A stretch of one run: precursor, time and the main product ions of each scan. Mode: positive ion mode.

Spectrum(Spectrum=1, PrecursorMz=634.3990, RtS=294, msms=[(625.6715, 52), (617.2623, 100), (617.1841, 76), (524.6570, 54), (464.2303, 46), (393.1896, 56), (311.0699, 65), (305.2156, 82), (288.1386, 62), (273.1538, 73), (267.1236, 55), (245.1030, 58), (218.0498, 61), (201.0851, 46)])

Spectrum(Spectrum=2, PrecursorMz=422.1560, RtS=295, msms=[(405.1859, 4), (405.1512, 3), (377.1777, 4), (365.2036, 4), (321.1282, 5), (303.1516, 3), (261.1695, 4), (217.0832, 5), (213.0867, 3), (207.0671, 100), (199.0651, 3), (150.0302, 10), (149.0363, 11), (149.0242, 75)])

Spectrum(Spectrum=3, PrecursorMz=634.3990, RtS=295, msms=[(577.2939, 97), (574.2510, 65), (547.7852, 60), (529.1261, 60), (479.8228, 94), (447.1469, 65), (424.1589, 94), (382.2373, 57), (329.1111, 84), (305.2242, 59), (302.2412, 54), (265.1706, 100), (177.0506, 54), (86.0970, 63)])

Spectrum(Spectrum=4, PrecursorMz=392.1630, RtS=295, msms=[(343.1345, 31), (306.0413, 21), (301.1787, 21), (286.1891, 20), (275.1320, 20), (253.0867, 100), (223.1161, 20), (215.0507, 26), (211.1731, 25), (210.1519, 43), (180.1189, 20), (150.0614, 29), (137.0554, 20), (114.0906, 22)])

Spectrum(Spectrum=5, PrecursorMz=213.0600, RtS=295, msms=[(199.1411, 45), (198.0739, 45), (170.0703, 77), (167.0886, 27), (165.0683, 50), (157.0662, 38), (157.0567, 35), (152.0674, 45), (152.0600, 75), (144.0570, 35), (142.0788, 33), (129.0709, 92), (119.0491, 29), (91.0556, 100)])

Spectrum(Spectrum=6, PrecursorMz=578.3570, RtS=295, msms=[(570.8663, 25), (562.3428, 23), (561.3607, 35), (547.2667, 29), (177.1156, 52), (147.1059, 51), (147.0988, 96), (133.0881, 73), (133.0824, 41), (103.0771, 100), (101.1143, 20), (89.0640, 22), (89.0575, 28), (59.0487, 25)])

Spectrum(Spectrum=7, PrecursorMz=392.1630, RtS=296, msms=[(392.1665, 73), (375.2809, 60), (375.1542, 66), (335.1278, 98), (305.9864, 100), (253.0720, 79), (233.0775, 82), (233.0658, 54), (225.0921, 62), (219.1556, 56), (210.1539, 60), (189.0448, 54), (145.1105, 78), (135.0472, 68)])

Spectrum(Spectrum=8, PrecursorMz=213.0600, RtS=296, msms=[(170.0742, 33), (169.0660, 17), (167.0855, 17), (165.0749, 33), (165.0654, 13), (158.0723, 16), (157.0669, 29), (152.0620, 100), (144.0602, 25), (142.0827, 22), (141.0722, 34), (129.0735, 31), (128.0635, 25), (91.0562, 41)])

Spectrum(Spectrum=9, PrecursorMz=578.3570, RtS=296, msms=[(561.3419, 10), (549.2147, 10), (482.2705, 10), (477.3055, 11), (461.2193, 10), (241.0411, 11), (223.1860, 12), (221.1483, 10), (177.1131, 18), (147.1094, 25), (147.1001, 69), (133.0859, 100), (103.0757, 88), (89.0643, 19)])

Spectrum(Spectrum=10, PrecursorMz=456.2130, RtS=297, msms=[(439.2281, 19), (438.2270, 52), (339.1436, 12), (326.1404, 14), (278.1247, 13), (266.1234, 11), (258.1578, 22), (258.1460, 26), (190.0876, 45), (176.0827, 19), (176.0702, 47), (137.0616, 53), (127.1348, 13), (126.1278, 100)])

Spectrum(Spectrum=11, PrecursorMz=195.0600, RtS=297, msms=[(178.0734, 8), (167.0923, 7), (166.0771, 9), (165.0781, 11), (165.0692, 13), (153.0653, 6), (152.0678, 17), (152.0558, 5), (140.9627, 6), (105.0765, 7), (92.0504, 100), (81.0393, 5), (77.0406, 9), (65.0408, 10)])

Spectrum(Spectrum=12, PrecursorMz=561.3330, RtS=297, msms=[(553.8735, 28), (524.3723, 20), (519.0996, 24), (395.2279, 22), (331.1143, 31), (278.0887, 26), (261.1292, 30), (147.1005, 34), (133.0876, 100), (133.0546, 33), (103.0737, 36), (103.0400, 30), (89.0587, 41), (87.0435, 20)])

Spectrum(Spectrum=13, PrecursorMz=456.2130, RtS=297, msms=[(456.2176, 18), (438.2308, 24), (356.1526, 13), (337.3837, 14), (326.1346, 26), (311.1314, 12), (306.1143, 33), (294.1145, 28), (258.1523, 32), (190.0953, 16), (190.0860, 19), (176.0707, 44), (137.0597, 14), (126.1288, 100)])

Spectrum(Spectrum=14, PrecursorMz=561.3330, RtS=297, msms=[(541.8057, 42), (228.1884, 56), (207.0652, 42), (177.1136, 45), (149.0251, 43), (147.1030, 76), (143.1158, 51), (133.0932, 100), (133.0792, 51), (112.1129, 65), (108.0808, 39), (89.0675, 39), (89.0582, 50), (87.0446, 51)])

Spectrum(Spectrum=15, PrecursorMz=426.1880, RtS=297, msms=[(366.2912, 50), (364.2631, 42), (333.2106, 50), (293.6873, 48), (282.2203, 72), (265.1382, 100), (264.2083, 64), (227.1829, 58), (194.1273, 66), (163.1339, 81), (154.1269, 42), (132.0692, 49), (114.0921, 54), (113.0611, 65)])

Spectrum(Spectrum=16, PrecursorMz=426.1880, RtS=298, msms=[(409.2679, 38), (396.1725, 39), (377.2364, 36), (349.1883, 46), (345.8072, 41), (282.0374, 41), (265.1495, 38), (234.1235, 69), (232.1109, 55), (214.1364, 36), (213.1176, 71), (209.0885, 47), (199.1005, 100), (142.1205, 35)])

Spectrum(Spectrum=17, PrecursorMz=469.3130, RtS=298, msms=[(469.3065, 21), (358.1046, 20), (341.2429, 30), (339.2808, 22), (325.2670, 23), (323.2485, 26), (315.7647, 30), (275.2085, 30), (268.2121, 45), (225.0828, 24), (196.1781, 25), (128.0737, 28), (114.0912, 100), (100.1117, 22)])

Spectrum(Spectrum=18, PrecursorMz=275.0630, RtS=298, msms=[(219.1716, 2), (194.1253, 2), (193.1329, 7), (181.0049, 2), (152.0498, 7), (152.0393, 2), (151.0784, 2), (151.0388, 100), (150.0448, 2), (141.0427, 3), (123.0443, 21), (111.0572, 21), (108.0214, 3), (77.0383, 2)])

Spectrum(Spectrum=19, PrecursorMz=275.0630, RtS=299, msms=[(257.2127, 4), (257.1375, 3), (200.1468, 3), (193.1329, 4), (193.0648, 4), (188.0918, 3), (152.0461, 4), (151.0396, 100), (123.0461, 18), (111.0626, 4), (111.0550, 19), (108.0303, 4), (95.0524, 3), (77.0450, 5)])

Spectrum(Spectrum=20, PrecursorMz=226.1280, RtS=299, msms=[(212.1424, 9), (211.1480, 8), (211.1325, 36), (210.1297, 54), (198.1295, 37), (197.1156, 7), (196.1139, 100), (185.1202, 7), (184.1196, 12), (183.1101, 6), (171.1024, 9), (170.1002, 4), (168.0777, 5), (145.0828, 7)])

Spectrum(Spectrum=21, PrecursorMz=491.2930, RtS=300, msms=[(483.3486, 62), (468.7876, 56), (450.2851, 44), (447.2220, 44), (447.1623, 86), (428.3010, 83), (414.1517, 45), (392.1594, 45), (265.1039, 53), (188.0869, 100), (177.1091, 56), (153.0492, 73), (137.0655, 44), (133.0968, 66)])

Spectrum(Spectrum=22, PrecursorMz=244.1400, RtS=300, msms=[(227.1733, 2), (227.1597, 13), (226.1604, 100), (216.1138, 2), (211.1376, 30), (210.1336, 2), (210.1246, 5), (198.1326, 6), (196.1346, 3), (196.1190, 13), (196.1086, 9), (151.1419, 3), (128.0636, 2), (118.0516, 2)])

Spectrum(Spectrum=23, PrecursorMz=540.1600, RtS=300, msms=[(531.7701, 51), (523.3508, 38), (523.2560, 33), (481.0744, 34), (408.1870, 35), (398.1938, 42), (370.1885, 100), (340.2643, 58), (300.2715, 67), (261.1378, 41), (227.1736, 46), (128.0778, 35), (112.1141, 63), (104.1069, 40)])

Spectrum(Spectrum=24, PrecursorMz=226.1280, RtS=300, msms=[(212.1431, 7), (211.1366, 60), (210.1276, 50), (198.1315, 28), (198.1225, 9), (197.1126, 18), (196.1134, 100), (195.1045, 6), (185.1200, 26), (184.1185, 12), (182.0977, 7), (172.1100, 11), (171.1032, 10), (170.1111, 10)])

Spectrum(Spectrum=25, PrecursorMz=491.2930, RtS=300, msms=[(432.3129, 57), (427.8073, 72), (427.2951, 54), (420.2645, 78), (346.2233, 77), (303.1891, 43), (298.2158, 43), (253.0974, 100), (209.1221, 47), (183.1253, 64), (179.0801, 41), (133.0808, 42), (114.0907, 52), (112.1167, 38)])

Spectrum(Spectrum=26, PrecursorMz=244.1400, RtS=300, msms=[(227.1656, 13), (226.1609, 100), (212.1450, 2), (211.1386, 13), (210.1309, 6), (209.1305, 2), (207.1792, 2), (198.1395, 4), (198.1241, 4), (196.1170, 16), (175.0630, 3), (135.0273, 2), (126.1124, 3), (121.1089, 2)])

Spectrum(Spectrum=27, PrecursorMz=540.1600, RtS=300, msms=[(494.2721, 77), (491.2086, 95), (484.3353, 89), (480.1310, 67), (406.2129, 73), (381.1905, 75), (356.1911, 67), (339.2223, 68), (324.1374, 75), (228.1630, 100), (133.0884, 71), (114.0897, 68), (89.0653, 89), (82.9468, 70)])

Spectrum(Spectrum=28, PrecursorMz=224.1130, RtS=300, msms=[(210.1250, 13), (209.1203, 100), (208.1130, 56), (207.0813, 1), (195.1073, 1), (124.8968, 1), (101.9504, 1), (97.9709, 2)])

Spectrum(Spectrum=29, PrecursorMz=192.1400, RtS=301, msms=[(165.0742, 13), (160.0588, 18), (151.0658, 10), (151.0543, 38), (149.0232, 10), (134.1000, 13), (133.0728, 10), (121.0885, 100), (120.0877, 13), (105.0753, 11), (95.0673, 9), (91.0580, 14), (79.0561, 9), (68.9849, 10)])

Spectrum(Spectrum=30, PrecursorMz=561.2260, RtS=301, msms=[(543.2712, 25), (529.4029, 32), (486.1236, 21), (476.0807, 20), (435.1211, 27), (288.1465, 100), (270.1377, 52), (259.0618, 20), (157.1256, 20), (144.1041, 88), (133.0885, 44), (109.0254, 19), (103.0385, 29), (84.0875, 22)])

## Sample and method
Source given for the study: cover crops
Preparation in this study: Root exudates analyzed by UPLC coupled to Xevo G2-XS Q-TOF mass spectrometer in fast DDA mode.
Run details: material: root exudate
Dataset: CoverCrop RootExudates LCMS/MS DDA
